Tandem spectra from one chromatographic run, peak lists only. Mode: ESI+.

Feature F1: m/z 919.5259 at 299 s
221.133 14
177.107 47
166.086 16
155.094 13
146.089 18
133.082 100
124.077 26
102.064 19
89.057 49
87.041 12

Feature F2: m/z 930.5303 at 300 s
221.131 16
188.098 9
177.107 45
166.086 13
155.095 13
146.090 19
133.082 100
124.077 23
102.064 16
89.057 43

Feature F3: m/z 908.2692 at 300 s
482.285 15
465.269 30
464.271 75
177.107 46
155.094 13
146.090 24
133.082 100
124.077 27
102.064 18
89.057 60

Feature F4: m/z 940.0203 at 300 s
221.134 16
177.107 53
166.085 16
155.095 12
146.090 25
133.082 100
124.077 32
102.064 19
89.057 49
87.041 14

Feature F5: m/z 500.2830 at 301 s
465.268 34
464.264 100
340.258 16
339.255 42
321.245 22
215.170 17
208.057 16
133.081 35
126.017 40
89.056 30

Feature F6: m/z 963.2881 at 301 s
221.130 20
177.105 59
146.088 21
133.081 100
131.066 12
124.076 17
117.085 12
102.064 13
89.056 66
87.041 19

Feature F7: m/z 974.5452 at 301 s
221.129 15
177.105 39
166.083 12
155.093 15
146.088 17
144.071 16
133.081 100
124.075 16
102.063 13
89.056 42

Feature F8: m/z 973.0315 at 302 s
221.129 26
177.105 62
166.082 22
146.088 23
144.071 14
133.080 100
124.075 27
117.086 14
102.064 21
89.056 46

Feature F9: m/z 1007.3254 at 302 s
221.133 20
177.108 60
146.090 16
133.082 100
131.065 13
124.077 31
117.089 15
102.065 22
89.057 86
87.042 19

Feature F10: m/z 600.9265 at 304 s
177.111 47
146.093 22
144.076 13
133.085 100
124.080 42
102.067 41
89.059 99
87.043 21
80.054 19
73.027 30

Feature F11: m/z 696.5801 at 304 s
177.111 61
166.089 17
146.093 28
133.085 100
124.079 52
102.067 36
89.059 68
87.043 22
80.054 16
73.028 15

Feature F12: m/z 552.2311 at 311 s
529.216 71
512.205 31
511.203 100
494.194 22
493.194 92
431.247 34
414.241 34
413.238 95
396.231 20
395.226 77

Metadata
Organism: Acinonyx jubatus
Acquired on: maXis
Study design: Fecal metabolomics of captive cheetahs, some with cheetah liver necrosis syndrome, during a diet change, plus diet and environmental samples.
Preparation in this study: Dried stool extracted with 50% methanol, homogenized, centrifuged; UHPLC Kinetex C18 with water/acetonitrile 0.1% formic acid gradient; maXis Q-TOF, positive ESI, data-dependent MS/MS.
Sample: material: feces; health: unhealthy (liver necrosis syndrome or other condition); treatment: Special Beef diet
Title: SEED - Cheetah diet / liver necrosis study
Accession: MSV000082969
